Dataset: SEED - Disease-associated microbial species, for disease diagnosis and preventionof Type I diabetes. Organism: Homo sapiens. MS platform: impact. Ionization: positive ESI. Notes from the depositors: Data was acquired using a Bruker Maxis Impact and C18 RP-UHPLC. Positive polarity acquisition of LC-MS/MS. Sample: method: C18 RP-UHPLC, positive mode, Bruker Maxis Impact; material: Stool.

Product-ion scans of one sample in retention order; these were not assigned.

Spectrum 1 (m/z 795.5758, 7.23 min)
89.065:1 133.092:1 177.121:1 792.627:1 793.559:1 795.577:100

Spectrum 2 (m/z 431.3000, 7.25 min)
89.064:3 121.107:3 133.091:3 151.083:3 233.079:5 251.092:6 271.215:3 277.108:3 406.279:3 428.290:26 428.792:26 429.290:12 429.338:100 431.299:46

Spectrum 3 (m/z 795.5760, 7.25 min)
133.092:1 792.622:1 795.576:100

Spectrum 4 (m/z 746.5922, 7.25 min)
85.106:13 89.064:43 113.138:8 117.096:8 133.092:100 177.121:57 221.149:17 271.276:7 315.303:10 547.353:7 729.565:27 730.570:12 743.486:11 746.592:60

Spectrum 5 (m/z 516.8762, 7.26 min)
85.105:20 89.064:53 133.093:100 144.085:23 166.098:18 177.120:52 178.125:13 221.149:19 289.175:14 333.202:21 447.264:16 514.334:18 514.836:17 515.346:26

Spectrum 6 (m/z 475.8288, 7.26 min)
85.105:5 89.064:14 133.092:11 144.085:7 165.099:6 177.121:8 289.177:3 333.207:4 377.231:3 419.243:4 472.317:3 472.819:19 473.365:100 475.829:90

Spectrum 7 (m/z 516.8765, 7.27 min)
85.105:16 89.064:67 133.092:100 144.085:18 166.099:15 177.121:50 221.150:13 289.174:21 333.206:24 377.229:13 419.243:12 447.263:10 514.335:16 515.350:15

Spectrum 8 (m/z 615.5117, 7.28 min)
85.106:14 89.064:43 113.137:7 117.097:6 127.155:8 133.092:100 177.121:51 221.149:12 271.275:7 315.304:9 415.272:15 597.482:28 598.485:10 615.512:6

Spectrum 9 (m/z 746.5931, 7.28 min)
85.105:10 89.064:39 113.138:9 127.154:8 133.092:100 177.121:52 183.220:8 221.150:16 271.275:9 315.303:11 729.565:24 730.568:12 743.484:11 746.592:52

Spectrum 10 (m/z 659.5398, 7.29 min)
85.106:11 89.064:47 113.137:7 117.096:8 133.093:100 134.095:7 177.120:50 221.149:12 271.277:7 315.302:8 459.300:10 641.509:26 642.515:11 659.540:12

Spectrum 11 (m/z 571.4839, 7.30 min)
71.089:7 85.106:14 89.064:52 103.043:6 113.138:8 127.155:7 133.093:100 134.097:6 177.121:48 221.150:11 315.304:7 371.244:24 553.454:27 554.459:10

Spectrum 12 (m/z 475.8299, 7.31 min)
89.065:3 133.091:4 177.121:2 333.202:3 472.818:5 473.366:100 475.829:26

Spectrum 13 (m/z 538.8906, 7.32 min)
89.065:65 103.042:13 133.093:100 135.123:12 144.084:28 166.100:14 177.121:53 221.152:15 289.174:15 333.203:19 377.230:16 536.346:18 537.272:82 537.351:19

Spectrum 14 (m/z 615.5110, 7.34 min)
71.090:7 85.106:11 89.064:48 127.154:8 133.092:100 134.095:8 177.121:54 183.220:9 221.150:11 271.276:7 321.255:10 415.272:17 597.484:25 598.483:9

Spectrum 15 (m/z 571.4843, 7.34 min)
71.089:6 85.106:14 89.064:47 103.044:7 113.138:7 127.154:7 133.092:100 134.095:7 177.120:45 183.219:8 221.148:10 371.244:22 553.455:25 554.457:8

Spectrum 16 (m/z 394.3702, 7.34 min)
85.106:39 89.063:82 90.067:10 133.093:79 151.102:19 177.120:15 195.131:89 196.132:9 251.092:8 337.220:17 355.233:100 371.211:9 373.241:61 377.341:30

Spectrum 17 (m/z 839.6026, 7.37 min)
89.064:1 133.092:2 177.121:1 835.651:1 836.651:1 839.603:100

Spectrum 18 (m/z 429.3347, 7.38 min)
133.091:1 151.082:1 165.100:3 177.119:1 233.079:1 251.091:1 277.109:1 355.228:1 406.277:1 427.324:1 429.337:100

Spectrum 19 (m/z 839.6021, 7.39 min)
89.065:1 133.092:1 177.120:1 501.277:1 835.646:1 836.655:1 839.602:100

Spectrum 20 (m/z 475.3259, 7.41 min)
89.063:5 133.092:11 137.007:8 144.085:5 165.098:3 177.120:6 191.020:3 201.002:3 219.015:19 333.199:4 472.317:18 472.819:11 473.363:31 475.326:100

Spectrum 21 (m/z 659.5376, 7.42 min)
85.105:10 89.064:47 117.096:8 127.154:8 133.092:100 177.120:49 183.219:19 221.148:13 271.274:10 315.302:9 459.298:11 641.508:23 642.511:9 659.537:11

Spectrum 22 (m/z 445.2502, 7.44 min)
179.076:5 259.046:4 315.110:5 333.121:4 389.186:8 443.352:100 445.250:17

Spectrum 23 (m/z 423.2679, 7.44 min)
134.990:11 153.002:44 162.986:35 180.998:100 182.001:4 199.009:15 237.062:5

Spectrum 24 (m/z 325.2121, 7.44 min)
121.107:3 207.057:2 247.100:2 269.147:11 325.213:100

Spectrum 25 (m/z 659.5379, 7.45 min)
85.105:9 89.063:48 113.137:8 127.154:7 133.092:100 177.120:50 183.219:18 221.148:14 271.275:10 315.302:9 459.296:12 641.508:25 642.511:9 659.537:12

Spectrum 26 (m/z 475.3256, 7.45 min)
89.065:7 133.093:7 144.082:3 165.098:2 177.120:8 289.178:4 333.202:5 377.232:3 472.316:14 472.362:7 472.818:12 473.326:4 473.363:6 475.325:100

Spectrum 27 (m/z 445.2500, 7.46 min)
179.076:5 259.045:4 315.110:5 333.121:3 389.185:6 443.352:100 445.250:14

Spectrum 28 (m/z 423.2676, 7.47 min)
134.990:11 153.002:44 162.986:34 180.998:100 182.002:5 199.009:15 237.063:5

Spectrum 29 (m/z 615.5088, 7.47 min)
85.105:12 89.064:54 113.137:8 127.153:7 133.092:100 134.095:7 177.120:56 183.219:19 221.148:11 271.275:6 315.303:8 415.271:15 597.478:21 598.483:10

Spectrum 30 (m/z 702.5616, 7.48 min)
85.105:8 89.064:47 133.092:100 177.120:59 183.219:24 221.148:15 271.275:7 315.304:8 503.326:14 685.534:22 686.543:11 699.456:20 700.456:8 702.559:37

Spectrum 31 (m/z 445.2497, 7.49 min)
179.075:6 259.045:5 315.109:6 333.121:4 389.185:8 443.351:100 445.250:17

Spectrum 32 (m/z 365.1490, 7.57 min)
123.124:5 243.105:8 251.096:8 294.325:14 295.322:5 337.223:6 362.242:12 362.333:6 365.150:100

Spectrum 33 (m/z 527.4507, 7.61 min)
85.105:8 89.063:42 113.137:4 133.091:71 177.119:28 183.218:9 239.157:5 271.273:4 283.186:5 327.212:21 328.216:4 509.422:11 525.369:100 525.872:61

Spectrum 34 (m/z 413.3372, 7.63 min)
310.320:1 355.292:1 411.323:3 413.338:100

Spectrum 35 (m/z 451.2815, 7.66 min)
89.062:4 93.074:3 151.081:13 177.119:4 191.117:3 197.990:7 205.128:3 216.001:8 239.156:4 369.308:8 395.213:5 448.351:4 449.297:11 451.282:100

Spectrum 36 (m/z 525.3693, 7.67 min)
89.063:15 113.137:3 121.106:3 133.091:26 177.120:10 183.219:2 283.186:3 327.212:9 389.272:2 509.426:3 522.362:4 522.858:3 523.342:9 525.368:100

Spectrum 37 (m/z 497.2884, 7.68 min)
89.064:5 133.090:5 155.016:7 177.121:4 231.040:3 285.186:3 303.195:14 337.216:3 367.151:3 395.215:5 441.223:13 442.229:4 495.356:6 497.288:100

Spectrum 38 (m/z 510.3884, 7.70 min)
95.089:17 109.106:21 135.121:24 142.032:100 147.123:44 149.137:14 161.138:34 175.155:16 215.186:15 233.233:11 369.363:81 370.368:29 507.382:18 508.381:11

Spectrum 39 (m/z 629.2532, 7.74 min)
89.063:4 133.090:10 177.121:4 189.023:3 261.119:33 262.119:5 287.100:3 409.140:29 410.140:8 507.215:14 508.219:5 626.421:4 627.427:12 629.253:100

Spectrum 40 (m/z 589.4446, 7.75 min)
89.063:1 133.090:1 135.122:1 177.120:1 277.226:1 519.317:1 541.302:1 547.343:1 565.361:1 586.373:1 586.425:2 587.341:1 587.444:7 589.445:100

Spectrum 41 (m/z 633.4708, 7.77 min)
89.061:1 133.092:2 177.117:1 261.117:2 262.120:1 337.247:1 409.141:1 410.142:2 411.145:1 630.255:7 630.452:2 631.263:3 631.470:8 633.472:100

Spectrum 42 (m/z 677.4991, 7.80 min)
95.089:1 337.113:9 338.118:1 361.284:1 365.089:1 365.147:15 366.153:3 631.407:1 674.471:2 674.892:1 674.931:1 675.427:2 677.499:100

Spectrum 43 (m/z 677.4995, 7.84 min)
337.080:2 337.115:20 338.123:4 365.148:25 366.151:5 401.253:1 674.469:4 675.445:4 677.500:100

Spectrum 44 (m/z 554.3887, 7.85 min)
117.095:1 133.091:1 175.139:1 347.310:1 389.263:1 523.282:2 524.291:1 537.365:1 551.279:7 551.379:2 551.881:2 552.285:4 552.391:1 554.387:100

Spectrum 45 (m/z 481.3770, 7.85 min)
85.103:8 95.089:6 101.064:7 133.089:10 147.123:7 163.156:7 165.095:6 479.272:10 479.329:19 481.377:100

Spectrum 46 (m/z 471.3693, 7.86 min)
133.107:13 163.116:13 219.181:16 229.164:20 251.055:27 307.119:33 329.216:16 363.178:23 383.344:33 425.353:18 453.351:100 454.348:32 468.346:15 469.337:38

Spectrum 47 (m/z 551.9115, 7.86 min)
117.095:29 175.139:59 315.154:23 389.265:42 447.301:30 523.286:53 524.291:45 548.370:27 548.432:23 548.871:82 549.379:100 549.854:29 550.353:28 550.396:44

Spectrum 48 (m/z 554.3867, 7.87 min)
117.095:2 133.091:1 371.250:1 389.256:1 447.305:1 505.350:1 523.287:1 524.288:1 551.278:4 551.375:2 551.881:1 552.285:2 552.382:1 554.387:100

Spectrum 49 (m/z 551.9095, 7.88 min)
109.103:13 117.094:20 133.091:12 142.035:12 313.205:18 331.219:13 389.263:17 447.305:12 455.364:13 505.346:16 523.280:16 549.258:13 549.391:100 550.398:33

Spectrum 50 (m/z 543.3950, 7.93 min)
89.062:23 117.096:18 133.093:43 177.117:18 299.202:27 327.209:19 337.119:26 389.263:43 447.304:14 448.305:15 503.332:18 505.346:38 540.391:27 541.391:100

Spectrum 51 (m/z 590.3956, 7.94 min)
81.072:3 131.074:3 411.373:100 412.377:24 413.378:4 429.384:4 554.387:19 554.887:16 555.389:7 587.305:2 587.438:8 588.442:5 590.397:51

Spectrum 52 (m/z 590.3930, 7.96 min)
109.105:3 131.074:5 317.178:3 411.300:3 411.374:98 412.375:26 519.275:5 554.387:32 554.887:23 555.384:5 587.433:11 588.383:3 588.464:6 590.399:100

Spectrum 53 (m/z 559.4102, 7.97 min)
161.143:3 261.154:3 279.239:4 309.213:4 335.227:4 337.243:5 493.331:3 494.330:3 539.388:3 556.392:8 557.310:9 557.393:38 557.464:3 559.409:100

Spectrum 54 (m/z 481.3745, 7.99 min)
191.111:7 423.210:33 424.217:10 478.345:13 479.272:100 479.361:93 481.373:91

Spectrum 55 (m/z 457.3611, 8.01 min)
121.105:2 135.121:1 149.137:1 159.120:1 162.027:6 165.095:2 317.210:2 421.357:4 425.287:2 437.355:3 438.358:1 455.298:2 455.362:17 457.361:100

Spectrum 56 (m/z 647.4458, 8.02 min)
133.088:1 307.270:2 337.059:2 337.113:37 338.116:4 589.440:3 643.897:2 644.458:6 645.350:1 645.446:10 645.920:2 647.449:100

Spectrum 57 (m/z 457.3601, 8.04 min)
121.106:2 133.105:2 147.120:1 162.027:4 165.094:2 189.170:2 421.359:5 425.294:1 437.355:2 438.351:2 439.372:2 455.361:19 457.360:100

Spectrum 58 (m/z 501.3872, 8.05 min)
121.068:1 121.106:1 307.255:1 337.216:2 339.231:2 442.226:1 498.289:4 498.361:1 499.287:2 499.350:7 499.386:9 501.387:100

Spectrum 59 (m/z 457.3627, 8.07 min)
109.103:1 161.136:1 162.026:6 165.096:1 175.152:1 187.154:1 189.169:1 421.355:4 422.361:2 437.353:3 439.365:2 455.293:2 455.361:18 457.361:100

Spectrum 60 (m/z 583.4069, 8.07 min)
89.062:2 117.095:3 133.088:3 175.141:1 177.117:2 519.270:1 563.398:1 580.400:1 580.440:2 580.900:1 581.308:2 581.383:5 581.451:4 583.407:100

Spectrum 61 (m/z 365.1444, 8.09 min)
79.057:3 243.099:5 282.321:4 296.338:100 297.341:27 317.210:3 319.205:14 324.338:4 337.212:41 338.216:12 338.365:4 355.226:7 365.144:84

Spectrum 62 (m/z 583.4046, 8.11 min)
117.094:1 157.106:1 175.140:1 313.207:1 331.213:1 389.263:1 447.305:1 563.390:1 580.396:1 580.893:1 581.307:1 581.393:3 583.405:100

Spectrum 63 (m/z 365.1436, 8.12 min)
105.038:5 126.068:4 139.078:5 243.103:4 282.324:5 296.338:64 297.341:14 319.201:7 336.354:5 337.212:20 365.143:100

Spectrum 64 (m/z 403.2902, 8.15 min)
105.037:11 163.080:11 311.300:5 312.308:6 326.349:5 337.211:11 345.215:7 400.328:9 401.322:6 403.291:100

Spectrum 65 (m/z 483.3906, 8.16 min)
453.377:6 480.301:2 480.347:2 481.289:8 481.328:8 481.373:40 481.839:3 483.390:100

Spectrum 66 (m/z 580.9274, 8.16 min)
117.094:60 175.138:53 180.995:28 233.178:38 263.001:100 331.220:55 389.263:61 447.303:75 505.341:60 563.383:43 577.424:27 577.895:35 578.377:27 579.383:78

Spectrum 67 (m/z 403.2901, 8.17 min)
95.087:5 105.036:8 163.080:15 326.354:5 337.209:7 345.217:6 401.325:6 403.290:100

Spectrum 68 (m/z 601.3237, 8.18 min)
179.072:12 259.041:16 315.104:38 316.108:6 443.190:4 471.185:10 499.253:10 500.255:3 501.269:5 527.249:17 528.253:5 545.259:16 546.264:4 601.323:100

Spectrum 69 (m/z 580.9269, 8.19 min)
117.095:8 162.984:10 180.995:39 199.007:11 216.995:11 235.006:43 237.058:10 244.991:20 263.001:100 264.005:8 319.066:15 505.352:7 563.385:8 579.369:8

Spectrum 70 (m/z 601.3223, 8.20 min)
179.072:13 259.040:17 315.104:40 316.108:6 443.190:4 471.184:10 472.189:3 499.252:13 501.270:5 527.248:18 528.253:5 545.260:16 546.263:4 601.323:100

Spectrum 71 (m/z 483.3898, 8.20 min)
425.231:9 426.220:3 453.380:5 480.280:4 480.358:3 481.173:4 481.286:100 481.373:43 481.826:5 483.389:92

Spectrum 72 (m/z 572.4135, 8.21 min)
111.120:6 115.079:8 161.141:6 197.087:7 279.238:6 318.324:6 331.217:6 369.367:12 389.262:6 431.403:7 505.345:9 557.467:7 569.413:100 570.418:41

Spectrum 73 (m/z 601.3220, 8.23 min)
177.033:4 179.072:15 259.040:19 315.104:43 316.108:6 443.189:4 471.184:11 499.253:12 501.266:5 527.247:16 528.250:5 545.259:18 546.263:5 601.322:100

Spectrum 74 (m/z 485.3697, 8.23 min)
482.291:5 482.375:2 483.313:1 483.389:14 485.369:100

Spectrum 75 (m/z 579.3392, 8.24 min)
162.983:9 180.994:51 199.004:7 216.995:8 219.012:10 235.005:36 237.058:10 244.991:19 263.001:100 264.004:13 319.064:17 375.128:5 393.136:7 449.206:8

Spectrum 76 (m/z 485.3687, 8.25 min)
123.119:1 482.294:4 482.367:1 483.294:2 483.388:12 485.370:100

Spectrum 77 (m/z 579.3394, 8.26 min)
152.998:7 162.984:9 180.994:48 199.007:13 216.992:9 219.009:9 235.005:40 237.056:8 244.989:21 263.001:100 264.004:11 319.065:12 449.205:7 577.419:7

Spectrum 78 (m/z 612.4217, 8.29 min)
117.092:2 175.137:1 269.148:1 279.238:2 319.223:1 345.200:1 561.249:1 595.452:1 597.466:2 598.468:1 609.350:1 609.421:5 610.429:2 612.425:100

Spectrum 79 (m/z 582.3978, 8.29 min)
180.993:6 219.010:2 235.007:6 244.990:4 263.001:13 331.195:2 359.224:3 519.264:3 563.380:3 579.367:6 579.427:4 580.365:4 580.431:3 582.395:100

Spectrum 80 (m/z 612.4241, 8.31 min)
117.093:3 175.139:1 233.179:1 255.168:1 279.235:1 315.105:1 317.175:1 345.205:1 563.377:1 597.459:1 609.413:4 609.918:1 610.427:2 612.425:100

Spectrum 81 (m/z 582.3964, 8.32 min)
180.991:4 263.003:4 303.162:4 317.169:4 333.207:4 359.225:4 532.347:5 532.856:6 533.357:4 563.386:4 565.395:7 579.371:14 580.385:7 582.395:100

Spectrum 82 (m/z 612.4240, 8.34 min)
117.093:1 157.111:1 175.138:2 269.142:1 315.098:1 345.201:1 447.300:1 505.340:1 563.387:1 609.415:2 609.919:1 610.419:1 612.424:100

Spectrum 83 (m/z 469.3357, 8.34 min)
187.041:100 188.042:9 205.054:5 467.297:2 467.349:4 469.338:26

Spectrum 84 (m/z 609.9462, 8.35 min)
117.093:100 157.107:48 175.136:81 186.128:39 233.180:51 279.237:75 313.208:57 331.221:39 389.256:72 447.307:61 505.344:57 563.384:43 607.445:55 608.399:41

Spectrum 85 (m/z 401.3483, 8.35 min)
111.120:4 120.083:6 137.062:100 138.066:19 151.080:9 163.079:15 166.091:4 177.095:29 178.097:4 191.111:9 399.218:9 399.315:26

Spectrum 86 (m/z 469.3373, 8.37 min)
187.041:100 188.044:13 205.053:4 341.222:2 467.266:3 467.336:6 469.337:26

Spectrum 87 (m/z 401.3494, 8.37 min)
105.036:2 109.068:5 111.117:2 125.134:2 137.063:100 138.066:6 151.080:4 163.079:19 177.095:35 178.098:5 191.110:10 399.219:4 399.315:28

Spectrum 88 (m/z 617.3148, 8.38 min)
179.071:12 259.039:19 269.142:25 315.101:28 333.113:11 389.180:17 477.994:12 540.015:40 558.027:14 613.430:21 613.928:65 614.442:40 615.467:70 617.316:100

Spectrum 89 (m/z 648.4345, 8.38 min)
117.093:5 131.075:4 144.081:4 331.222:4 337.110:63 338.112:11 519.262:7 612.425:33 612.924:27 613.432:14 645.422:6 645.759:4 646.424:6 648.436:100

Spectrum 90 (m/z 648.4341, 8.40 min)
131.072:7 301.214:4 331.217:4 337.111:63 338.113:11 519.262:13 520.270:4 535.343:4 612.425:33 612.923:19 613.416:7 645.430:10 646.439:10 648.434:100

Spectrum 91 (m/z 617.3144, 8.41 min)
269.143:13 315.102:25 337.114:15 389.172:14 393.984:12 455.996:22 475.999:20 477.999:30 540.013:73 558.020:24 613.433:25 613.928:69 614.441:66 615.467:100
